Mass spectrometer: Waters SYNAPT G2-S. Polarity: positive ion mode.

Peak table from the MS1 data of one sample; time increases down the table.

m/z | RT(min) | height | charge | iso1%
326.378 | 9.60 | 6.1e2 | - | -
377.323 | 9.60 | 6.0e2 | - | -
566.888 | 9.60 | 6.0e2 | - | -
285.130 | 9.60 | 4.9e2 | - | -
459.312 | 9.60 | 3.6e2 | - | -
456.838 | 9.60 | 3.5e2 | - | -
401.141 | 9.60 | 3.4e2 | - | -
259.151 | 9.60 | 3.1e2 | - | -
279.192 | 9.60 | 2.8e2 | - | -
351.250 | 9.60 | 2.5e2 | - | -
144.928 | 9.60 | 2.2e2 | - | -
270.279 | 9.66 | 1.2e3 | - | -
282.279 | 9.66 | 1.2e3 | - | -
166.084 | 9.66 | 1.1e3 | - | -
609.360 | 9.66 | 7.2e2 | - | -
413.289 | 9.66 | 5.5e2 | - | -
104.071 | 9.66 | 3.8e2 | - | -
400.215 | 9.66 | 3.1e2 | - | -
634.871 | 9.66 | 3.0e2 | - | -
335.256 | 9.66 | 2.5e2 | - | -
130.159 | 9.66 | 2.3e2 | - | -
703.570 | 9.72 | 5.1e2 | - | -
136.048 | 9.72 | 3.9e2 | - | -
347.131 | 9.72 | 3.6e2 | - | -
139.087 | 9.72 | 3.5e2 | - | -
162.113 | 9.72 | 3.3e2 | - | -
313.162 | 9.72 | 2.9e2 | - | -
384.842 | 9.72 | 2.2e2 | - | -
152.108 | 9.72 | 2.2e2 | - | -
153.114 | 9.72 | 2.1e2 | - | -
271.188 | 9.80 | 9.8e2 | - | -
331.209 | 9.80 | 7.7e2 | - | -
224.029 | 9.80 | 6.3e2 | - | -
216.838 | 9.80 | 5.8e2 | - | -
250.178 | 9.80 | 5.4e2 | - | -
352.808 | 9.80 | 4.8e2 | - | -
304.300 | 9.80 | 4.4e2 | - | -
232.171 | 9.80 | 3.6e2 | - | -
404.824 | 9.80 | 3.2e2 | - | -
178.098 | 9.80 | 3.0e2 | - | -
284.825 | 9.80 | 2.3e2 | - | -
199.181 | 9.86 | 1.2e3 | 1 | 19
268.851 | 9.86 | 6.3e2 | - | -
385.273 | 9.86 | 4.9e2 | - | -
226.159 | 9.86 | 4.7e2 | - | -
350.253 | 9.86 | 4.6e2 | - | -
339.249 | 9.86 | 4.5e2 | - | -
136.022 | 9.86 | 4.2e2 | - | -
399.249 | 9.86 | 2.9e2 | - | -
126.078 | 9.86 | 2.9e2 | - | -
155.154 | 9.86 | 2.8e2 | - | -
152.062 | 9.86 | 2.3e2 | - | -
457.351 | 9.93 | 1.0e3 | - | -
315.178 | 9.93 | 9.0e2 | - | -
320.864 | 9.93 | 6.7e2 | - | -
182.058 | 9.93 | 5.5e2 | - | -
286.950 | 9.93 | 4.1e2 | - | -
168.114 | 9.93 | 4.1e2 | - | -
540.798 | 9.93 | 3.2e2 | - | -
261.146 | 9.93 | 2.5e2 | - | -
708.807 | 9.93 | 2.3e2 | - | -
360.244 | 9.99 | 9.4e2 | - | -
233.078 | 9.99 | 7.6e2 | - | -
336.837 | 9.99 | 5.2e2 | - | -
133.076 | 9.99 | 4.7e2 | - | -
472.811 | 9.99 | 4.4e2 | - | -
114.092 | 9.99 | 3.8e2 | - | -
504.845 | 9.99 | 3.5e2 | - | -
317.136 | 9.99 | 2.9e2 | - | -
164.082 | 9.99 | 2.2e2 | - | -
696.648 | 10.07 | 1.4e3 | - | -
174.128 | 10.07 | 1.1e3 | - | -
201.073 | 10.07 | 1.1e3 | - | -
455.335 | 10.07 | 7.9e2 | - | -
405.172 | 10.07 | 6.7e2 | - | -
231.122 | 10.07 | 6.6e2 | - | -
305.156 | 10.07 | 5.2e2 | - | -
289.125 | 10.07 | 4.7e2 | - | -
770.847 | 10.07 | 3.5e2 | - | -
611.185 | 10.07 | 2.9e2 | - | -
329.209 | 10.07 | 2.3e2 | - | -
345.186 | 10.07 | 1.9e2 | - | -
383.313 | 10.13 | 8.0e2 | - | -
130.065 | 10.13 | 5.3e2 | - | -
471.365 | 10.13 | 3.3e2 | - | -
207.097 | 10.13 | 3.3e2 | - | -
273.136 | 10.13 | 2.8e2 | - | -
167.093 | 10.13 | 2.2e2 | - | -
361.147 | 10.19 | 1.1e3 | - | -
136.087 | 10.19 | 6.1e2 | - | -
401.211 | 10.19 | 6.0e2 | - | -
520.819 | 10.19 | 3.1e2 | - | -
642.821 | 10.19 | 2.4e2 | - | -
178.122 | 10.26 | 4.9e2 | - | -
333.151 | 10.26 | 4.2e2 | - | -
384.845 | 10.26 | 4.0e2 | - | -
313.236 | 10.26 | 3.9e2 | - | -
293.173 | 10.26 | 3.7e2 | - | -
308.207 | 10.26 | 3.3e2 | - | -
121.077 | 10.26 | 2.5e2 | - | -
292.073 | 10.26 | 2.1e2 | - | -
178.160 | 10.26 | 2.0e2 | - | -
180.113 | 10.32 | 5.5e2 | - | -
239.089 | 10.32 | 5.2e2 | - | -
383.124 | 10.32 | 4.4e2 | - | -
221.163 | 10.32 | 4.0e2 | - | -
135.092 | 10.32 | 3.5e2 | - | -
132.103 | 10.32 | 2.2e2 | - | -
177.139 | 10.32 | 1.9e2 | - | -
367.151 | 10.40 | 1.1e3 | - | -
166.109 | 10.40 | 4.8e2 | - | -
259.150 | 10.40 | 4.0e2 | - | -
249.048 | 10.40 | 4.0e2 | - | -
164.107 | 10.40 | 3.3e2 | - | -
214.113 | 10.40 | 3.3e2 | - | -
360.362 | 10.40 | 3.0e2 | - | -
587.249 | 10.40 | 2.5e2 | - | -
354.894 | 10.40 | 2.1e2 | - | -
215.089 | 10.46 | 7.5e2 | - | -
135.003 | 10.46 | 7.4e2 | - | -
498.900 | 10.46 | 6.6e2 | - | -
530.845 | 10.46 | 4.6e2 | - | -
201.112 | 10.46 | 4.3e2 | - | -
259.117 | 10.46 | 4.0e2 | - | -
802.796 | 10.46 | 4.0e2 | - | -
303.104 | 10.46 | 3.6e2 | - | -
179.129 | 10.46 | 3.6e2 | - | -
410.848 | 10.46 | 3.3e2 | - | -
305.160 | 10.46 | 2.7e2 | - | -
316.183 | 10.46 | 2.6e2 | - | -
289.065 | 10.46 | 2.0e2 | - | -
375.214 | 10.54 | 1.2e3 | - | -
175.133 | 10.54 | 8.4e2 | - | -
280.097 | 10.54 | 3.8e2 | - | -
191.118 | 10.54 | 3.5e2 | - | -
189.052 | 10.54 | 2.8e2 | - | -
136.049 | 10.54 | 2.6e2 | - | -
399.306 | 10.54 | 2.5e2 | - | -
444.244 | 10.54 | 2.4e2 | - | -
221.075 | 10.54 | 2.4e2 | - | -
359.203 | 10.54 | 2.2e2 | - | -
291.157 | 10.54 | 2.0e2 | - | -
273.094 | 10.59 | 1.4e3 | - | -
529.405 | 10.59 | 6.8e2 | - | -
216.128 | 10.59 | 6.3e2 | - | -
702.862 | 10.59 | 4.4e2 | - | -
165.102 | 10.59 | 3.7e2 | - | -
259.152 | 10.59 | 3.4e2 | - | -
172.153 | 10.59 | 2.8e2 | - | -
401.140 | 10.59 | 2.5e2 | - | -
261.131 | 10.65 | 1.1e3 | - | -
650.845 | 10.65 | 5.8e2 | - | -
634.874 | 10.65 | 5.0e2 | - | -
153.114 | 10.65 | 3.9e2 | - | -
287.146 | 10.65 | 3.4e2 | - | -
347.131 | 10.65 | 3.3e2 | - | -
718.826 | 10.65 | 3.2e2 | - | -
438.855 | 10.65 | 2.5e2 | - | -
108.950 | 10.65 | 1.6e2 | - | -
553.379 | 10.73 | 1.5e3 | - | -
247.166 | 10.73 | 6.9e2 | - | -
187.095 | 10.73 | 6.1e2 | - | -
138.092 | 10.73 | 4.3e2 | - | -
190.134 | 10.73 | 3.4e2 | - | -
156.081 | 10.73 | 3.1e2 | - | -
199.095 | 10.73 | 2.9e2 | - | -
489.194 | 10.73 | 2.8e2 | - | -
279.193 | 10.73 | 2.5e2 | - | -
200.237 | 10.73 | 2.4e2 | - | -
126.104 | 10.73 | 2.1e2 | - | -
184.113 | 10.73 | 1.9e2 | - | -
357.147 | 10.79 | 1.3e3 | - | -
255.120 | 10.79 | 5.4e2 | - | -
274.171 | 10.79 | 4.8e2 | - | -
147.092 | 10.79 | 3.8e2 | - | -
329.229 | 10.79 | 3.7e2 | - | -
259.113 | 10.79 | 2.9e2 | - | -
113.071 | 10.79 | 2.6e2 | - | -
357.146 | 10.86 | 1.4e3 | - | -
110.072 | 10.86 | 1.0e3 | - | -
243.120 | 10.86 | 9.0e2 | - | -
373.120 | 10.86 | 6.9e2 | - | -
167.081 | 10.86 | 3.9e2 | - | -
232.169 | 10.86 | 3.6e2 | - | -
192.113 | 10.86 | 3.2e2 | - | -
165.049 | 10.86 | 2.9e2 | - | -
302.166 | 10.86 | 1.6e2 | - | -
329.192 | 10.92 | 3.8e2 | - | -
787.585 | 10.92 | 2.4e2 | - | -
465.174 | 10.92 | 2.2e2 | - | -
180.066 | 10.92 | 2.1e2 | - | -
206.190 | 10.92 | 1.9e2 | - | -
579.928 | 11.00 | 1.0e3 | - | -
442.301 | 11.00 | 1.0e3 | - | -
337.108 | 11.00 | 7.3e2 | - | -
258.279 | 11.00 | 7.1e2 | - | -
734.811 | 11.00 | 5.3e2 | - | -
167.118 | 11.00 | 4.9e2 | - | -
377.121 | 11.00 | 4.5e2 | - | -
260.897 | 11.00 | 3.8e2 | - | -
385.293 | 11.00 | 3.7e2 | - | -
152.107 | 11.00 | 2.7e2 | - | -
422.882 | 11.00 | 2.1e2 | - | -
218.108 | 11.06 | 7.4e2 | - | -
734.802 | 11.06 | 4.2e2 | - | -
656.793 | 11.06 | 3.2e2 | - | -
136.076 | 11.06 | 2.9e2 | - | -
251.125 | 11.06 | 2.8e2 | - | -
171.064 | 11.06 | 2.6e2 | - | -
192.139 | 11.06 | 2.3e2 | - | -
285.293 | 11.06 | 1.9e2 | - | -
376.218 | 11.06 | 1.6e2 | - | -
355.153 | 11.11 | 8.8e2 | - | -
104.071 | 11.11 | 4.0e2 | - | -
838.835 | 11.11 | 3.6e2 | - | -
273.131 | 11.11 | 3.4e2 | - | -
337.233 | 11.11 | 3.1e2 | - | -
682.796 | 11.11 | 2.8e2 | - | -
231.085 | 11.11 | 2.4e2 | - | -
614.811 | 11.11 | 2.0e2 | - | -
598.836 | 11.19 | 5.7e2 | - | -
786.824 | 11.19 | 4.5e2 | - | -
624.846 | 11.19 | 4.0e2 | - | -
218.141 | 11.19 | 2.9e2 | - | -
608.943 | 11.25 | 1.3e3 | - | -
611.421 | 11.25 | 1.0e3 | 2 | 83
718.834 | 11.25 | 6.5e2 | - | -
144.081 | 11.25 | 6.1e2 | - | -
373.219 | 11.33 | 4.2e2 | - | -
313.162 | 11.33 | 3.7e2 | - | -
190.912 | 11.33 | 3.4e2 | - | -
181.109 | 11.33 | 2.9e2 | - | -
642.821 | 11.33 | 2.8e2 | - | -
126.091 | 11.33 | 2.7e2 | - | -
180.083 | 11.33 | 2.3e2 | - | -
157.084 | 11.33 | 2.2e2 | - | -
271.116 | 11.33 | 2.0e2 | - | -
125.091 | 11.39 | 9.2e2 | - | -
514.874 | 11.39 | 7.5e2 | - | -
650.851 | 11.39 | 5.8e2 | - | -
108.081 | 11.39 | 4.5e2 | - | -
124.076 | 11.39 | 4.1e2 | - | -
708.807 | 11.39 | 3.7e2 | - | -
152.082 | 11.39 | 3.1e2 | - | -
241.104 | 11.39 | 2.3e2 | - | -
362.150 | 11.39 | 2.1e2 | - | -
152.119 | 11.46 | 5.4e2 | - | -
151.124 | 11.46 | 4.7e2 | - | -
148.113 | 11.46 | 4.5e2 | - | -
174.103 | 11.46 | 4.4e2 | - | -
216.131 | 11.46 | 3.7e2 | - | -
286.951 | 11.46 | 3.3e2 | - | -
792.767 | 11.46 | 2.9e2 | - | -
359.202 | 11.46 | 2.8e2 | - | -
155.118 | 11.46 | 1.9e2 | - | -
435.165 | 11.46 | 1.7e2 | - | -
637.966 | 11.52 | 8.7e2 | - | -
688.197 | 11.52 | 4.4e2 | - | -
127.087 | 11.52 | 3.5e2 | - | -
232.172 | 11.52 | 3.3e2 | - | -
206.127 | 11.52 | 3.2e2 | - | -
130.160 | 11.52 | 2.7e2 | - | -
118.066 | 11.52 | 2.6e2 | - | -
333.150 | 11.52 | 2.6e2 | - | -
231.252 | 11.52 | 2.2e2 | - | -
167.102 | 11.52 | 2.0e2 | - | -
640.444 | 11.58 | 7.0e2 | - | -
457.273 | 11.58 | 5.8e2 | - | -
504.844 | 11.58 | 3.9e2 | - | -
152.107 | 11.58 | 3.5e2 | - | -
180.067 | 11.58 | 2.8e2 | - | -
256.263 | 11.58 | 1.8e2 | - | -
355.287 | 11.66 | 5.2e2 | - | -
229.069 | 11.66 | 5.0e2 | - | -
318.124 | 11.66 | 3.9e2 | - | -
203.129 | 11.66 | 3.4e2 | - | -
349.184 | 11.66 | 2.2e2 | - | -
789.628 | 11.66 | 2.0e2 | - | -
282.278 | 11.66 | 2.0e2 | - | -
162.129 | 11.66 | 1.8e2 | - | -
632.113 | 11.71 | 1.2e3 | - | -
109.077 | 11.71 | 8.7e2 | - | -
174.082 | 11.71 | 8.0e2 | - | -
779.148 | 11.71 | 6.4e2 | - | -
191.129 | 11.71 | 3.8e2 | - | -
221.115 | 11.71 | 3.7e2 | - | -
818.765 | 11.71 | 3.3e2 | - | -
192.113 | 11.71 | 3.1e2 | - | -
272.153 | 11.71 | 2.7e2 | - | -
176.118 | 11.79 | 6.0e2 | - | -
469.326 | 11.79 | 5.5e2 | - | -
150.128 | 11.79 | 4.3e2 | - | -
179.118 | 11.79 | 3.0e2 | - | -
249.048 | 11.79 | 2.8e2 | - | -
181.095 | 11.79 | 2.5e2 | - | -
386.842 | 11.79 | 2.2e2 | - | -
125.108 | 11.85 | 1.4e3 | - | -
136.112 | 11.85 | 8.7e2 | - | -
758.218 | 11.85 | 8.1e2 | 1 | 61
780.145 | 11.85 | 5.6e2 | 1 | 51
133.076 | 11.85 | 3.8e2 | - | -
724.781 | 11.85 | 3.2e2 | - | -
360.364 | 11.85 | 2.6e2 | - | -
285.289 | 11.85 | 2.5e2 | - | -
182.129 | 11.85 | 2.5e2 | - | -
733.530 | 11.85 | 1.6e2 | - | -
667.485 | 11.93 | 6.7e2 | - | -
103.076 | 11.93 | 5.0e2 | - | -
669.466 | 11.93 | 4.9e2 | - | -
245.135 | 11.93 | 4.4e2 | - | -
137.072 | 11.93 | 4.1e2 | - | -
303.104 | 11.93 | 3.2e2 | - | -
780.155 | 11.93 | 3.2e2 | - | -
250.178 | 11.93 | 2.8e2 | - | -
192.138 | 11.93 | 2.7e2 | - | -
504.842 | 11.93 | 2.6e2 | - | -
274.097 | 11.93 | 2.2e2 | - | -
245.116 | 11.93 | 2.1e2 | - | -
134.072 | 11.99 | 3.8e2 | - | -
634.873 | 11.99 | 3.5e2 | - | -
150.092 | 11.99 | 3.2e2 | - | -
844.781 | 11.99 | 2.9e2 | - | -
289.067 | 11.99 | 2.5e2 | - | -
556.858 | 11.99 | 1.9e2 | - | -
125.071 | 12.04 | 6.5e2 | - | -
682.797 | 12.04 | 2.7e2 | - | -
228.231 | 12.04 | 2.7e2 | - | -
588.808 | 12.04 | 2.4e2 | - | -
257.136 | 12.12 | 1.2e3 | - | -
150.103 | 12.12 | 8.3e2 | - | -
483.178 | 12.12 | 6.5e2 | - | -
468.205 | 12.12 | 3.7e2 | - | -
350.254 | 12.12 | 3.7e2 | - | -
163.124 | 12.12 | 3.5e2 | - | -
162.113 | 12.12 | 3.2e2 | - | -
614.811 | 12.12 | 2.8e2 | - | -
845.698 | 12.12 | 2.5e2 | - | -
299.109 | 12.12 | 2.4e2 | - | -
402.357 | 12.18 | 7.0e2 | - | -
191.118 | 12.18 | 3.7e2 | - | -
368.424 | 12.18 | 3.2e2 | - | -
257.100 | 12.18 | 3.2e2 | - | -
273.132 | 12.18 | 3.0e2 | - | -
121.076 | 12.18 | 3.0e2 | - | -
318.126 | 12.18 | 2.7e2 | - | -
435.166 | 12.18 | 1.8e2 | - | -
431.391 | 12.18 | 1.7e2 | - | -
381.106 | 12.26 | 3.1e2 | - | -
329.155 | 12.26 | 2.9e2 | - | -
111.067 | 12.26 | 2.7e2 | - | -
449.198 | 12.26 | 2.6e2 | - | -
333.334 | 12.26 | 2.5e2 | - | -
195.112 | 12.26 | 2.1e2 | - | -
191.029 | 12.26 | 2.0e2 | - | -
277.105 | 12.31 | 4.9e2 | - | -
178.134 | 12.31 | 4.4e2 | - | -
696.003 | 12.31 | 4.0e2 | - | -
289.070 | 12.31 | 3.5e2 | - | -
135.092 | 12.31 | 3.2e2 | - | -
301.140 | 12.31 | 2.7e2 | - | -
376.218 | 12.31 | 2.4e2 | - | -
121.089 | 12.31 | 1.5e2 | - | -
271.152 | 12.39 | 1.0e3 | - | -
139.123 | 12.39 | 4.3e2 | - | -
294.937 | 12.39 | 3.4e2 | - | -
192.116 | 12.39 | 3.1e2 | - | -
181.111 | 12.39 | 3.0e2 | - | -
163.087 | 12.39 | 2.8e2 | - | -
240.233 | 12.39 | 2.8e2 | - | -
667.835 | 12.39 | 2.4e2 | - | -
126.092 | 12.39 | 2.2e2 | - | -
222.149 | 12.39 | 2.1e2 | - | -
371.162 | 12.45 | 1.2e3 | - | -
245.100 | 12.45 | 1.0e3 | - | -
387.136 | 12.45 | 5.4e2 | - | -
326.378 | 12.45 | 5.3e2 | - | -
147.092 | 12.45 | 4.4e2 | - | -
166.122 | 12.45 | 3.3e2 | - | -
439.150 | 12.45 | 3.0e2 | - | -
155.155 | 12.45 | 2.7e2 | - | -
650.854 | 12.45 | 2.5e2 | - | -
239.150 | 12.45 | 2.4e2 | - | -
232.157 | 12.45 | 2.2e2 | - | -
200.238 | 12.45 | 2.1e2 | - | -
333.094 | 12.51 | 5.1e2 | - | -
246.205 | 12.51 | 3.2e2 | - | -
313.163 | 12.51 | 3.0e2 | - | -
100.076 | 12.51 | 2.2e2 | - | -
181.133 | 12.51 | 2.0e2 | - | -
196.145 | 12.51 | 1.8e2 | - | -
192.150 | 12.51 | 1.3e2 | - | -
204.124 | 12.58 | 4.3e2 | - | -
179.064 | 12.64 | 1.3e3 | - | -
162.103 | 12.64 | 9.3e2 | - | -
220.112 | 12.64 | 7.0e2 | - | -
164.106 | 12.64 | 4.1e2 | - | -
161.108 | 12.64 | 4.0e2 | - | -
194.129 | 12.64 | 3.8e2 | - | -
172.111 | 12.64 | 3.8e2 | - | -
207.149 | 12.64 | 3.0e2 | - | -
